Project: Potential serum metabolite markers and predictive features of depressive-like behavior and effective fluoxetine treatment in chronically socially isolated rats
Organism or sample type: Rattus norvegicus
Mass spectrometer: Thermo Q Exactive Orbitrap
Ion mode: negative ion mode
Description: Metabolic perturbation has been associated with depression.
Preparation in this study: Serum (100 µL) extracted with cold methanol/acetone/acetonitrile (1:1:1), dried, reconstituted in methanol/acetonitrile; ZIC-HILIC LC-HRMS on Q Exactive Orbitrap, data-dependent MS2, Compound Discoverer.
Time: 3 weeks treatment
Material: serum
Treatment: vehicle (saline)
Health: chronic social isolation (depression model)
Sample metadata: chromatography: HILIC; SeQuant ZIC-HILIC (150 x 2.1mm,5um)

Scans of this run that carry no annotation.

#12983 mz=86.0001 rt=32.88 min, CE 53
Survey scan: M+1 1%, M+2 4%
57.484 81
67.104 84
72.349 93
79.347 100

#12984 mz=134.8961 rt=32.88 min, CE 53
92.032 20
92.039 22
99.927 42
108.946 33
115.998 29
134.896 100

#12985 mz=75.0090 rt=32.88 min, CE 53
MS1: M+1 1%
52.754 55
54.027 59
55.788 62
55.870 79
58.927 61
75.009 100

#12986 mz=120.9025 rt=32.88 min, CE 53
51.284 82
58.087 83
61.372 79
80.934 91
83.556 87
83.630 100
85.958 90

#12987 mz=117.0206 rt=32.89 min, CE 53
73.030 34
83.039 16
99.927 100

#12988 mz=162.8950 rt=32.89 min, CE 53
55.564 46
61.988 100
63.232 53
91.977 54

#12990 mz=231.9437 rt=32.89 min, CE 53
61.988 100
70.373 66
87.013 60
90.352 67
125.677 72
160.268 62
202.189 80
211.458 70

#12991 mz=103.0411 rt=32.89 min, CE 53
54.197 79
57.906 79
66.239 78
68.560 85
69.294 76
83.730 87
84.344 79
97.157 100

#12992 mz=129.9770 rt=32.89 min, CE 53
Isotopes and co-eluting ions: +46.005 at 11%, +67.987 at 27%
50.736 55
54.032 54
61.988 100
62.535 62
63.975 53
81.507 63
105.824 64
116.746 60

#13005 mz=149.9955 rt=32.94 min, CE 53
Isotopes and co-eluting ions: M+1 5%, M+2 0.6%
55.471 82
55.845 92
92.599 100
106.789 98

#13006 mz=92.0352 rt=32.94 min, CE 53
50.571 20
52.395 21
57.613 22
92.035 100

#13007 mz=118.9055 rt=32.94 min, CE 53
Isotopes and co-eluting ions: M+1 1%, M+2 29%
50.551 86
66.764 100
74.408 100
81.370 92
89.037 84
97.095 90
98.203 88

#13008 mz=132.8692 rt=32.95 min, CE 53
65.928 25
75.994 25
106.915 24
132.869 100

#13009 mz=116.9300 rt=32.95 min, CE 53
66.888 13
73.030 16
99.927 100
116.930 74

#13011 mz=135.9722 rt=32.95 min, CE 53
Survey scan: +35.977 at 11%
74.387 100
83.938 82
84.461 76

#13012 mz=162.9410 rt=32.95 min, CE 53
61.988 100
95.017 56
115.023 64
146.189 69

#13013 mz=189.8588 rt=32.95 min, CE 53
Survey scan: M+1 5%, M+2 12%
53.684 67
55.501 71
74.358 75
100.966 100
114.989 87
152.252 92

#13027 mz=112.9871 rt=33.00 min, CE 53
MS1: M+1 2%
50.624 8
61.884 8
64.430 10
68.996 100
75.548 9
79.983 10
82.485 10
110.286 8
110.661 10

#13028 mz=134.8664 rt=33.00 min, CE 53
92.998 26
99.927 79
134.867 100
